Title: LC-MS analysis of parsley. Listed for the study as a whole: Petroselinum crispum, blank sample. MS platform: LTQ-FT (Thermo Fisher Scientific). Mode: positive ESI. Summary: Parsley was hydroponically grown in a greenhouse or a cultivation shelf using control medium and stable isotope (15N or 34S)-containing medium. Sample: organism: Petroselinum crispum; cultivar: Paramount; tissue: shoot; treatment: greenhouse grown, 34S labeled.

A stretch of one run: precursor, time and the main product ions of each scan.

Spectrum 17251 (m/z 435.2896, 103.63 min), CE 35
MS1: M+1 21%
     Ion m/z    abundance
    207.0652           12
    211.0673           21
    277.0177           11
    286.2210           12
    294.2202           15
    349.3507           18
    376.9594           17
    393.1656           35
    407.4148           13
    417.4777          100

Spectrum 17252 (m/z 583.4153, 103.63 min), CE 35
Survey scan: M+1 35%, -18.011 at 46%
     Ion m/z    abundance
    221.0703           16
    277.2207           10
    375.3640           15
    385.1956            8
    403.2041           13
    491.3915           37
    527.4601            8
    547.3862           14
    564.6778           19
    565.4796          100

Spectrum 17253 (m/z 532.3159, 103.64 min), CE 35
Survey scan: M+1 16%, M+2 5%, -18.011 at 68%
     Ion m/z    abundance
    162.9864           49
    191.0666            6
    206.9651          100
    221.0472           90
    251.0549           39
    253.1809            6
    263.0762           20
    295.0463           21
    350.8748            7
    424.7933            8

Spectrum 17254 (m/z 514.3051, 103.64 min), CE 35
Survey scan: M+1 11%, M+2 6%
     Ion m/z    abundance
    196.9157            8
    274.2614           12
    324.1817            8
    379.2643           34
    380.2855          100
    464.2676            7
    470.3579            9
    472.5573            9
    486.3675            9
    496.5031           12

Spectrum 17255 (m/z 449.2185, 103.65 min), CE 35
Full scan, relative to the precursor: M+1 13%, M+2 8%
     Ion m/z    abundance
    287.2532           48
    314.1502           26
    367.3630           30
    375.2283           33
    389.3693          100
    391.6532           30
    402.2491           44
    403.3615           39
    430.4503           63
    431.3102           39

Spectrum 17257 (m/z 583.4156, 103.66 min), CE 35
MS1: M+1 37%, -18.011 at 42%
     Ion m/z    abundance
    221.2113           20
    375.3126           18
    403.4125           11
    490.5784           11
    491.4714           39
    509.2725           10
    527.4495           14
    547.4041           10
    564.6553           18
    565.4908          100

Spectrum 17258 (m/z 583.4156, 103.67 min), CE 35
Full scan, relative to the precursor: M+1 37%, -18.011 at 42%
     Ion m/z    abundance
    189.1560            9
    301.2130            6
    376.4645           11
    402.8263            6
    491.3594            6
    492.4236           18
    528.5317           12
    548.4615            6
    565.4424           18
    566.4842          100

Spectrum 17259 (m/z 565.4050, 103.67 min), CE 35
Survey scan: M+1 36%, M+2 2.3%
     Ion m/z    abundance
    221.1786           39
    271.1157           36
    311.3450           32
    357.3059           27
    371.1613           27
    385.3572           35
    459.4792           25
    473.4288           77
    509.3487           53
    547.4317          100

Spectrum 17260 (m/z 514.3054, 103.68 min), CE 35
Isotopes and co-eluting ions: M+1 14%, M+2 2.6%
     Ion m/z    abundance
    265.3023            9
    267.3056           13
    341.1334           23
    342.1682           14
    379.3424           39
    380.2600          100
    451.0533           13
    455.5160           17
    496.0149           24
    496.6646           20

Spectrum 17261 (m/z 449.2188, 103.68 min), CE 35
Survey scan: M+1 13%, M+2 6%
     Ion m/z    abundance
    187.1612           34
    261.1530           23
    287.2345           17
    315.2560           35
    327.3348           47
    337.3099           16
    347.1367           20
    391.1929           37
    413.4933           18
    431.3109          100

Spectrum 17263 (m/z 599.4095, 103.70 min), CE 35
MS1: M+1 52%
     Ion m/z    abundance
    209.1855            5
    221.0815           21
    233.1606            5
    299.1535            5
    391.3356            7
    419.1868            5
    441.3672            7
    507.3277          100
    563.4349            8
    581.4448           55

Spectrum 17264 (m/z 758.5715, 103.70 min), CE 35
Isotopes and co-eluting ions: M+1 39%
     Ion m/z    abundance
    403.2340            8
    415.4061           10
    478.3896           29
    496.2460           41
    502.3191          100
    520.4566            8
    536.4166           13
    669.6437           18
    712.7884            9
    739.3543           20

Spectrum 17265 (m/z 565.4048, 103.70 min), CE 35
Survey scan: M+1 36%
     Ion m/z    abundance
    181.1215           19
    209.1588           18
    221.2328           26
    271.2176           40
    311.2544           24
    385.4628           25
    473.4028           56
    491.4433           25
    509.4038           50
    547.5361          100

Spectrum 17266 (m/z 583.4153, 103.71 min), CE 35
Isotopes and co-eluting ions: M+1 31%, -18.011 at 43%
     Ion m/z    abundance
    221.1510           13
    249.2629           11
    336.3550            8
    371.1313           12
    376.3162            9
    403.7036           10
    492.4767           34
    548.1041           11
    565.3159           26
    566.4634          100

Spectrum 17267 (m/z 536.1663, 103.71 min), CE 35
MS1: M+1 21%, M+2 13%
     Ion m/z    abundance
    221.1525            3
    281.0419          100
    298.1514            2
    298.8224            7
    415.0568            3
    502.8633           63
    518.2761           19
    519.0037           86

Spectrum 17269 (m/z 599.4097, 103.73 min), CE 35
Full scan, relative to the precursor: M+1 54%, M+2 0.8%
     Ion m/z    abundance
    221.1606           17
    281.3249            5
    299.2694            6
    377.2419            6
    391.2690            7
    415.3004            5
    441.3704            6
    507.3184          100
    563.4337            8
    581.4274           50

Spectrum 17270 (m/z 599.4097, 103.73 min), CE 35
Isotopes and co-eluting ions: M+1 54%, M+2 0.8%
     Ion m/z    abundance
    221.0846           17
    222.1975            8
    365.3220            7
    392.3575            7
    442.3860            8
    507.5260           29
    508.3801           83
    564.4125           16
    581.7422           16
    582.3994          100

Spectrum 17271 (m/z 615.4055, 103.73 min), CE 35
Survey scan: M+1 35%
     Ion m/z    abundance
    221.2158           19
    286.1714           22
    287.2184            9
    391.3165           12
    431.3808           14
    524.4665           12
    525.4000           32
    559.5650           15
    581.4769           21
    599.4068          100

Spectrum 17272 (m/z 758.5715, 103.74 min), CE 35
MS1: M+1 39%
     Ion m/z    abundance
    235.0543           10
    478.5621           18
    496.3732          100
    501.3573           22
    502.4423           82
    520.1339           19
    697.6816           11
    739.4262           23
    740.0554            8
    740.7462           24

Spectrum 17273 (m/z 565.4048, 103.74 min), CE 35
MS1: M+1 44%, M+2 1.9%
     Ion m/z    abundance
    221.0555           29
    271.1071           66
    357.4095           32
    371.4291           28
    385.3311           23
    433.0522           37
    473.3745          100
    506.3613           23
    509.4911           56
    547.4722           85

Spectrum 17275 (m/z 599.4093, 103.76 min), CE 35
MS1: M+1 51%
     Ion m/z    abundance
    209.1725            6
    221.2022           18
    281.1847            7
    299.1855            5
    377.2703            8
    391.3392            7
    441.3425            6
    507.4003          100
    563.4118            7
    581.3872           46

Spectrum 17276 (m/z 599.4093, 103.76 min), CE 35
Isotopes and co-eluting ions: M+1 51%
     Ion m/z    abundance
    207.1691            9
    220.9953           20
    222.0985           10
    378.3243            8
    442.3459           10
    507.5161           33
    508.4621          100
    564.2789           13
    581.5754           13
    582.5099           90

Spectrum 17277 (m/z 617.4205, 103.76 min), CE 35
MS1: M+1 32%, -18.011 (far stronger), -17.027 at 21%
     Ion m/z    abundance
    221.1106           20
    286.2240           32
    287.2618           13
    391.2198           16
    524.3460           25
    525.3778           43
    559.3416           17
    581.4794           23
    598.8725           15
    599.4874          100

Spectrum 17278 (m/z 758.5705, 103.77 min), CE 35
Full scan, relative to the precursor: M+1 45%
     Ion m/z    abundance
    353.0020           14
    370.7969           16
    469.1033           14
    481.4982           16
    496.4472           87
    502.3516          100
    624.5792           25
    670.2985           15
    683.6234           14
    700.5909           13

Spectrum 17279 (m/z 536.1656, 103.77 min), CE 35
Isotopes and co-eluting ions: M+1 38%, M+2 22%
     Ion m/z    abundance
    221.0186            2
    281.0362          100
    415.1126            3
    502.8910           61
    517.5469            2
    518.8649           96

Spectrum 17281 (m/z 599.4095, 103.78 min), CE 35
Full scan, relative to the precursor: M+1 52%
     Ion m/z    abundance
    221.1205           15
    222.1351            7
    365.2468            7
    378.2980            7
    392.3682            9
    507.3483           25
    508.4415          100
    564.5207           13
    581.6402           24
    582.4681           85

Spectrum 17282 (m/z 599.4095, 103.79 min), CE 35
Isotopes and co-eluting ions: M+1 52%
     Ion m/z    abundance
    209.1604            8
    221.1056           17
    222.1918           12
    223.2107           10
    353.3363            9
    508.4997           48
    509.3798           92
    521.4803            8
    565.3646           20
    583.4380          100

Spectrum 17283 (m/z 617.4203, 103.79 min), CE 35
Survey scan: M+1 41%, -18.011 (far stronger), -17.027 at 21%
     Ion m/z    abundance
    221.1972           17
    286.2524           14
    379.2346            6
    391.3494           15
    431.4146            5
    524.1923           11
    525.3917           31
    559.4766           11
    581.4196           18
    599.4651          100

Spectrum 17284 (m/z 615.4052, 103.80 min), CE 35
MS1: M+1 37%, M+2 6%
     Ion m/z    abundance
    221.0385           15
    225.1264           15
    233.1056           11
    286.3235           29
    307.2112           11
    377.3030           17
    505.5927           12
    523.3929           97
    557.4049           11
    597.4769          100

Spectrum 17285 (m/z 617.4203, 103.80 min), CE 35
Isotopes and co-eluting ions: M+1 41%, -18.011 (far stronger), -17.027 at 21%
     Ion m/z    abundance
    222.1499            7
    286.1820           18
    287.2659           10
    300.2464            7
    378.7999            9
    526.4826           32
    538.4594           11
    560.4398           13
    582.4911           11
    600.5362          100

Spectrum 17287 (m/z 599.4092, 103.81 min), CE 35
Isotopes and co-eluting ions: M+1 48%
     Ion m/z    abundance
    221.1428           13
    222.1492           13
    352.2859            7
    366.3613            6
    379.4119            6
    508.2636           38
    509.4901           92
    545.5439            6
    565.3954           16
    583.3655          100

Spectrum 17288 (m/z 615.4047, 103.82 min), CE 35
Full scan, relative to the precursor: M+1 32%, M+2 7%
     Ion m/z    abundance
    221.2360            9
    233.1743           12
    279.1797            9
    299.3207           12
    323.3965           12
    407.3658           13
    509.4749            9
    523.2407           92
    557.5804           11
    597.4446          100

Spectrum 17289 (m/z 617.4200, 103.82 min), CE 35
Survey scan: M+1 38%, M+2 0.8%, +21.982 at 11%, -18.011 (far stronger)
     Ion m/z    abundance
    221.0930           24
    271.3238           19
    277.3266           11
    287.2750           10
    339.3829           11
    362.3179           13
    526.4178           36
    560.6011           11
    582.5763           13
    600.5215          100

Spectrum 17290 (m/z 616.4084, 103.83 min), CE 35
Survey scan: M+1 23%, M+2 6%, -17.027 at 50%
     Ion m/z    abundance
    220.9609           23
    222.1583           14
    286.2471           19
    287.2350           19
    378.3154            9
    442.4148            9
    523.5571           21
    524.4824          100
    580.5765           10
    598.5172           87

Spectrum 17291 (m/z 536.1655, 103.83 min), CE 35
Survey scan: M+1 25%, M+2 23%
     Ion m/z    abundance
    281.0807          100
    296.9131            2
    299.0341            3
    415.0961            2
    502.9748           63
    518.2008           15
    518.8702           86

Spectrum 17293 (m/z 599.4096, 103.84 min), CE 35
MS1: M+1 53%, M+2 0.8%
     Ion m/z    abundance
    206.9877            6
    221.1152           11
    222.1282            8
    223.2527            7
    366.4351           11
    508.3333           29
    509.4631           93
    521.4163            9
    565.4589           18
    583.4277          100

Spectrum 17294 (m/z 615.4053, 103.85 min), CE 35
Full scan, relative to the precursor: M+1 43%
     Ion m/z    abundance
    197.0401           10
    221.1170           10
    286.3568           20
    311.2719            8
    325.3776            7
    377.3242            8
    407.2282            7
    523.3796          100
    579.4861           12
    597.4213           52

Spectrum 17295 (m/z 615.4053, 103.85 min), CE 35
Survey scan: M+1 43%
     Ion m/z    abundance
    221.0827           24
    286.1724           20
    287.2567           21
    288.2637            8
    377.3699            8
    390.3099           11
    523.3412           33
    524.3126          100
    580.4486           11
    598.4022           64

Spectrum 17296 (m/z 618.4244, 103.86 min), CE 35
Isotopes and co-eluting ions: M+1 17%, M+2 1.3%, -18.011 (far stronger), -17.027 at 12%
     Ion m/z    abundance
    221.2517           18
    286.1126           64
    287.3260           46
    379.1480           14
    390.9435           14
    410.1927           19
    524.3787           14
    526.5419           31
    582.3465           27
    600.3784          100

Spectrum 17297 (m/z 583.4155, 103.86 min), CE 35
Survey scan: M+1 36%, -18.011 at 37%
     Ion m/z    abundance
    221.2812            7
    222.1276            9
    247.2815            8
    278.2751            8
    371.2752           10
    376.4232            8
    403.2536            7
    492.4377           22
    548.5529           12
    566.4576          100

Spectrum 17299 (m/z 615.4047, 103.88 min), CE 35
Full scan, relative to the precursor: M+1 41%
     Ion m/z    abundance
    221.1371           27
    286.2307           21
    287.2324           26
    312.1654           13
    378.2665           12
    523.4203           31
    524.4113          100
    580.3525           14
    597.7230           10
    598.4038           69

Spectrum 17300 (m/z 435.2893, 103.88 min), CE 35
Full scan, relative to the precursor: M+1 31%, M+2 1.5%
     Ion m/z    abundance
    155.1909           28
    186.1066           32
    291.3128           30
    295.0436           21
    377.3475           66
    378.3495           20
    381.2446           27
    417.0897           23
    418.3607           48
    421.3052          100

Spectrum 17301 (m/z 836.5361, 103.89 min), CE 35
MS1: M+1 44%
     Ion m/z    abundance
    313.3272           41
    335.3281           27
    541.3749           28
    563.3380           38
    573.5527           83
    591.4683           70
    625.3927           15
    801.3333           35
    818.7252           21
    819.4479          100

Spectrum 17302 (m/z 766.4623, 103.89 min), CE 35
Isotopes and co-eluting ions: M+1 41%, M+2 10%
     Ion m/z    abundance
    221.1219           23
    233.0284           34
    277.0953           74
    278.8111           35
    293.0667           55
    337.1898           49
    363.1650           27
    406.7703          100
    450.8396           55
    514.0820           44

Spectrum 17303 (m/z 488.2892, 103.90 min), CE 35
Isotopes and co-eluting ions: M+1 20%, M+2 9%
     Ion m/z    abundance
    147.0288            9
    163.1429           10
    207.1743           14
    221.1342           33
    251.0769          100
    295.1687            2
    339.0186           18
    380.8936           19
    429.3170            2
    470.4796            3

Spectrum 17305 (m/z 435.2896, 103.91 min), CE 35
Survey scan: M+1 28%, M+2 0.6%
     Ion m/z    abundance
    142.9635           51
    296.3553          100
    302.2450           61
    342.4231           50
    350.7853           58
    352.2505           71
    376.3104           57
    378.3683           38
    395.3940           43
    408.4721           47

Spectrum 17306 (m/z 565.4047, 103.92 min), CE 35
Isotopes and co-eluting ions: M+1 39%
     Ion m/z    abundance
    223.2146           26
    357.2578           48
    371.3162           35
    385.3273           49
    473.4110           68
    474.3682           75
    509.3043           50
    510.3618           46
    547.4758          100
    548.5905           69

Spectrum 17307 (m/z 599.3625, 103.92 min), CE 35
     Ion m/z    abundance
    221.1184           16
    281.2332            5
    364.2637            4
    377.2870            7
    391.3248            5
    441.3787            8
    493.3604            4
    507.4374          100
    563.3973            7
    581.3878           42

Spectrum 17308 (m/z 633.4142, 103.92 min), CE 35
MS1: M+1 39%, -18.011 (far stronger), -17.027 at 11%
     Ion m/z    abundance
    237.1108           14
    254.9671           12
    291.1698           13
    313.2848           15
    317.2958           13
    379.2733           14
    505.6118           15
    587.3211           34
    597.4251           24
    615.4922          100

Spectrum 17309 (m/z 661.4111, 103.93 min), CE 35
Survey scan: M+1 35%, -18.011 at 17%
     Ion m/z    abundance
    221.1995           16
    247.2731           15
    345.2171           20
    382.2755           20
    411.2552           20
    437.1533           38
    569.4231           23
    597.4351           24
    615.4025          100
    643.6084           19

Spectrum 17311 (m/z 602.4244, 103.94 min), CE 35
     Ion m/z    abundance
    222.1887            9
    287.1544            6
    328.3503            6
    378.8436            8
    394.3657            6
    509.2579           37
    510.4276           64
    528.4929            8
    566.4332           16
    584.4946          100

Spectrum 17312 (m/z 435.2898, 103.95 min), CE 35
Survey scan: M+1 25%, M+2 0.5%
     Ion m/z    abundance
    197.0934           61
    221.0380           34
    251.1770           70
    296.2630          100
    301.0788           76
    336.3860           40
    361.8492           34
    366.6706           33
    393.6638           26
    418.4420           86

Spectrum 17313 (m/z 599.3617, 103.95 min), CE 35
     Ion m/z    abundance
    209.0444            6
    221.0953           16
    281.2236            5
    377.2668            5
    391.3156            7
    441.3880            6
    489.2817            5
    507.3351          100
    563.5337            9
    581.3791           50

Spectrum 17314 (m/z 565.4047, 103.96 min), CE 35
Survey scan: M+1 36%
     Ion m/z    abundance
    221.1272           64
    311.2055           37
    357.2719           31
    385.3972           43
    473.3185           79
    474.3542           94
    509.3820           55
    510.4866           47
    547.5494          100
    548.5641           85

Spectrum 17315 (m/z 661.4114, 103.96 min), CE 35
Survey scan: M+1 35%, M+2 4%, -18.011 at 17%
     Ion m/z    abundance
    221.1636           15
    247.2406           15
    345.2604           18
    382.1505           28
    411.2662           20
    437.2480           33
    569.3582           16
    597.4711           23
    615.4567          100
    643.5371           24

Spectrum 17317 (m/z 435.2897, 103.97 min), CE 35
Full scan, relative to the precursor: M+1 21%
     Ion m/z    abundance
    156.8458           25
    215.0869           24
    233.1729           60
    249.1683           30
    285.1051           26
    299.3644           28
    325.2971           49
    393.4164           61
    405.4906           32
    417.2913          100

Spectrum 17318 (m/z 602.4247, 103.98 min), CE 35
     Ion m/z    abundance
    222.2251            8
    287.2278            7
    367.3323            6
    393.4271            6
    496.4045            5
    508.4194            7
    509.3414           26
    510.3786           54
    566.5502           13
    584.4308          100

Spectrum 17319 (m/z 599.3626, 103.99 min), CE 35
     Ion m/z    abundance
    221.1932           16
    281.3114            4
    299.1883            5
    364.2164            4
    377.2865            7
    441.3297            7
    489.4100            6
    507.3812          100
    563.4707            8
    581.4913           49

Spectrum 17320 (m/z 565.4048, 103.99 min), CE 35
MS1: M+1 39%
     Ion m/z    abundance
    207.1506           34
    221.2354           87
    385.3673           63
    459.4396           35
    473.4317           70
    474.4731           65
    509.4268           66
    510.4106           33
    547.4178          100
    548.4355           95

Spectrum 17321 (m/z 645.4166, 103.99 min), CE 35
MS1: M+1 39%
     Ion m/z    abundance
    299.2142           15
    337.3342           16
    489.3163           33
    525.2236           17
    539.6086           29
    553.0954           16
    565.2979           17
    587.6117           18
    599.3561          100
    627.4178           76
